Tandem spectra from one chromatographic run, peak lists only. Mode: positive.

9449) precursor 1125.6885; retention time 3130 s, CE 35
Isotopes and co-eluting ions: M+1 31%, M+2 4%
995.6318/6
996.6223/6
1066.0502/22
1066.7759/100
1067.6609/72
1096.6553/4
1097.7396/4
1106.6096/23
1107.7296/24

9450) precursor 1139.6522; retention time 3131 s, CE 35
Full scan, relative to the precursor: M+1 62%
1010.5387/5
1081.5618/100
1121.5740/39

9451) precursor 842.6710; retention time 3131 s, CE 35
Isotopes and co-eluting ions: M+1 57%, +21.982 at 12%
662.5532/11
680.4238/100
824.5926/7

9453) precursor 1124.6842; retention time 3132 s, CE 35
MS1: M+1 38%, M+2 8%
994.5925/6
995.6447/7
1038.6444/5
1065.6371/76
1066.6375/100
1095.6749/4
1105.6482/18
1106.6392/23

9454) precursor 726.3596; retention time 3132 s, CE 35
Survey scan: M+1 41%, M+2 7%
259.1176/9
334.1384/14
337.2980/51
352.3519/5
411.2884/43
416.2186/12
475.2920/18
483.3769/16
484.4965/26
488.0460/36
509.5574/10
514.6053/9
521.0771/23
523.2547/19
553.0841/11
595.6904/19
596.5822/12
609.3439/17
612.4243/40
613.4993/100
614.4463/48
626.3936/14
627.4305/5
631.5747/9
641.4235/37
655.2106/17
670.7832/14
676.5880/21
679.2219/17
689.4637/29
693.2250/12
694.9120/33
697.3510/11
707.3809/86
708.3133/57
712.1280/36

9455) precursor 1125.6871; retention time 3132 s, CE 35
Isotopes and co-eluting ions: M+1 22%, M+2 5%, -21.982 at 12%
995.4985/6
996.6041/7
1039.6017/4
1066.0869/16
1066.8037/78
1067.6692/100
1097.6285/4
1106.6007/16
1107.6580/31

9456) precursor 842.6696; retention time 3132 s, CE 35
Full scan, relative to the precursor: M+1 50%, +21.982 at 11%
662.4972/11
680.3849/100
824.6665/7

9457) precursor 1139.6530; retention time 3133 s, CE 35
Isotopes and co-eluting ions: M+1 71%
1010.4420/3
1053.5686/3
1081.5581/100
1111.6799/3
1121.5823/38

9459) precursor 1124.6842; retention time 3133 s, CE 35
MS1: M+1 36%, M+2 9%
994.5566/7
995.7075/7
1037.6357/3
1038.6843/3
1065.6384/100
1066.5994/97
1095.6420/4
1096.7275/5
1105.6560/21
1106.6372/24

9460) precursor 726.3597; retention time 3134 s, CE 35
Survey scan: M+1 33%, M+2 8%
365.1282/5
471.2720/7
539.3137/4
595.2242/4
596.3572/100
597.4030/4
609.4085/16
610.8416/5
613.0897/25
613.7178/30
614.4137/8
627.2044/5
634.3891/6
681.4385/5
689.7040/5
706.4175/3
708.0089/95
709.2609/3

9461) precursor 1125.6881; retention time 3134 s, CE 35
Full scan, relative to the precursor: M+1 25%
995.7189/7
996.6505/6
1038.5605/4
1039.6711/4
1066.0718/21
1066.6986/100
1067.6112/89
1096.5979/5
1106.6267/27
1107.6240/24

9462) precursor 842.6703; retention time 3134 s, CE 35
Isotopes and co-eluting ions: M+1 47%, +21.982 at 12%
662.4970/14
680.4277/100

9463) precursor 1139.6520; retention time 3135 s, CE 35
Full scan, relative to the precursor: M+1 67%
1010.5657/5
1053.5591/3
1081.6072/100
1121.5730/40

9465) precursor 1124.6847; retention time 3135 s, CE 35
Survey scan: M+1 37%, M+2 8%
994.5199/7
995.6067/8
1038.6453/4
1065.6819/98
1066.6509/100
1095.6018/4
1096.6785/4
1105.6677/23
1106.6700/24

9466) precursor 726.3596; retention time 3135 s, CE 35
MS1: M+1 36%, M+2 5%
219.2495/13
277.1772/6
315.2470/5
368.3384/4
371.0723/5
419.0515/10
424.7653/11
432.0171/20
435.4280/11
441.4150/7
469.1630/15
473.5759/18
501.3761/13
514.2797/8
557.3602/6
564.4334/4
566.8120/9
580.7501/5
581.7790/15
586.4468/4
591.0798/9
596.5766/34
597.4995/34
601.9260/12
609.3959/11
612.1924/21
613.3848/100
614.3603/56
640.8388/5
655.3729/4
659.4057/12
669.3456/31
681.9724/17
706.8989/34
707.9294/66
708.5363/34

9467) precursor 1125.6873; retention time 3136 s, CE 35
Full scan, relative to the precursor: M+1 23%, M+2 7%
995.6421/7
996.6475/5
1038.7144/4
1066.5491/100
1067.6243/86
1097.6726/4
1106.5964/22
1107.6177/21

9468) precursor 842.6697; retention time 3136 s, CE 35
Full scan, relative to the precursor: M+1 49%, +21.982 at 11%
662.5594/11
680.4623/100
824.6038/6

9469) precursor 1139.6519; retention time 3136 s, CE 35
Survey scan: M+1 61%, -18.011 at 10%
1010.5341/4
1053.6028/3
1081.5959/100
1111.5938/3
1121.6177/37

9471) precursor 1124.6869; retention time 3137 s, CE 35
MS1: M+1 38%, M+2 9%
994.5226/6
995.5555/7
1038.6838/4
1065.6816/76
1066.6477/100
1096.6838/3
1105.7128/17
1106.6354/25

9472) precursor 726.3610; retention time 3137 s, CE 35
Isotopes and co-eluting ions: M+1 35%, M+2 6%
310.9954/3
558.3047/3
596.4052/100
597.5375/10
609.3788/20
613.3869/48
614.4906/10
669.4550/4
680.8074/5
707.1866/8
708.1657/59
709.2096/9

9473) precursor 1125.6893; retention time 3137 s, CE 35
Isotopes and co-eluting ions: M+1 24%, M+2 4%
995.6565/6
996.6733/6
1038.7921/3
1039.7302/4
1066.6035/100
1067.6438/84
1096.6924/4
1097.7518/3
1106.7053/22
1107.6776/25

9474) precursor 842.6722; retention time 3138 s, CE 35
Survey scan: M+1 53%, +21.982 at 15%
662.5421/12
680.4586/100
824.4633/5

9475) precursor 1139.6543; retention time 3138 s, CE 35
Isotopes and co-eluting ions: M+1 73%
1010.6541/4
1081.5532/100
1111.5239/3
1121.5863/36

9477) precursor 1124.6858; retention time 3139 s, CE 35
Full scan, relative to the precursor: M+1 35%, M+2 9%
994.5289/4
995.6368/5
1038.6534/4
1065.6354/50
1066.6233/100
1105.8021/11
1106.7291/22

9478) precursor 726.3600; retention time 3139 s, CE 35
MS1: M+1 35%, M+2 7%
314.1794/3
317.7379/3
358.2660/5
363.1126/9
399.0410/3
448.1729/6
449.2805/6
452.0809/15
460.4723/8
498.3536/11
512.4529/11
514.4138/6
517.3494/6
536.3157/10
545.6069/9
563.6209/5
596.3018/100
597.3829/14
598.7604/5
609.4755/33
613.3771/72
614.4933/40
622.4212/7
627.4384/6
637.5435/6
641.0309/11
659.9653/7
662.4112/5
663.5168/16
680.4000/12
681.2662/4
696.6854/8
707.3987/38
708.2543/66

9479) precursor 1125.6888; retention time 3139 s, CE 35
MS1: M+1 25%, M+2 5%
995.6520/8
996.6805/5
1038.7164/3
1065.9888/16
1066.6660/100
1067.6344/72
1096.5535/4
1106.6331/26
1107.6465/20

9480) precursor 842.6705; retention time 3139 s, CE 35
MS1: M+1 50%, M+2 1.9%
662.5327/8
679.9383/6
680.5551/100
824.6065/4

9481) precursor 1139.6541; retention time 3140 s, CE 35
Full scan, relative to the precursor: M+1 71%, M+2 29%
1010.6545/3
1080.9896/7
1081.6119/100
1111.5563/4
1121.6191/41

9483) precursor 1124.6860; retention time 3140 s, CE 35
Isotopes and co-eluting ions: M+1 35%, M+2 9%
994.5319/5
995.6060/8
1038.6572/4
1065.6511/75
1066.6064/100
1096.6541/4
1105.7960/21
1106.6780/24

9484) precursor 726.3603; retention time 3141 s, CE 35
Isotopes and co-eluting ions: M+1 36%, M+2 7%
210.2357/5
291.2410/14
333.1939/6
347.8180/13
349.4136/6
363.6678/24
366.8625/8
385.2586/6
416.3959/13
427.2047/14
465.1025/7
469.3334/6
473.3117/9
483.3271/5
484.3591/5
502.0672/15
525.8544/5
529.3071/12
539.3871/5
551.4511/21
560.3062/12
587.1049/8
596.2074/70
597.3972/15
609.4118/51
611.2205/4
612.5001/9
613.4333/100
614.3568/42
619.4599/9
625.4626/5
627.2027/15
631.6423/16
644.4952/9
707.6648/98
708.4951/37

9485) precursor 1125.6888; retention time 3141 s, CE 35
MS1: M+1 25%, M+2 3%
995.6968/7
996.6327/5
1066.0627/19
1066.7482/100
1067.6642/66
1096.7158/4
1106.5930/23
1107.6139/20

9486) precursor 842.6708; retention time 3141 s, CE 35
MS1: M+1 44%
662.4994/14
680.3961/100
824.1216/4
824.7253/5

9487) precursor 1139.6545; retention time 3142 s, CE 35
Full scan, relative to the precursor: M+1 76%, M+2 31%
1010.5786/4
1053.5339/3
1081.5452/100
1121.5947/39

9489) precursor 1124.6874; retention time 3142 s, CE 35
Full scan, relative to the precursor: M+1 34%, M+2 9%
994.4434/5
995.6644/7
1038.6428/5
1065.6149/83
1066.6316/100
1096.6564/3
1105.6675/17
1106.6560/24

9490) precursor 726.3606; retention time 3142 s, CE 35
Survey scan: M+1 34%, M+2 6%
407.4139/7
447.2635/3
451.1560/4
516.6064/6
540.0620/4
543.1857/4
596.3533/100
609.3939/33
613.4718/45
614.6702/5
621.4996/4
640.5811/4
665.5389/3
689.8200/4
708.0327/62
708.8517/11

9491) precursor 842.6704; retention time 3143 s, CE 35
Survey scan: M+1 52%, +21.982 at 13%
662.1037/3
662.7261/7
680.3770/100
824.4147/7

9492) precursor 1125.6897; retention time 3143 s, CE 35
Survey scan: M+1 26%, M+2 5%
995.5758/8
996.6040/7
1038.7747/4
1039.6514/4
1066.0835/17
1066.7224/100
1067.6464/98
1096.6855/3
1097.6838/4
1106.6492/25
1107.6871/27

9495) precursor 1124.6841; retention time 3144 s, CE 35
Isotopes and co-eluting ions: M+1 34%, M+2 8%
994.6235/8
995.7410/9
1037.6567/4
1038.6052/3
1065.6123/98
1066.6161/100
1095.6123/3
1096.6677/3
1105.6936/22
1106.6648/24

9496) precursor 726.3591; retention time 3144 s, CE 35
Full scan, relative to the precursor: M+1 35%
335.3422/3
465.5189/4
484.1583/4
578.4246/6
590.8738/5
596.4063/100
608.4575/11
609.3538/10
612.6390/6
613.5386/36
614.4613/6
622.0640/4
679.4798/16
695.0275/4
707.6287/49
708.3546/29
709.3425/8

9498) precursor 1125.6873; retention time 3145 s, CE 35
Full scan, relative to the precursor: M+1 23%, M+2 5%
995.6672/5
996.6107/6
1039.6874/3
1066.5762/71
1067.6350/100
1096.6547/3
1097.7452/5
1106.6079/16
1107.6853/28

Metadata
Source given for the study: Brassica oleracea var. capitata
Mass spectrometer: LTQ-FT (Thermo Fisher Scientific)
Sample: tissue: leaf; cultivar: Satsuki Jouou; organism: Brassica oleracea var. capitata
Dataset: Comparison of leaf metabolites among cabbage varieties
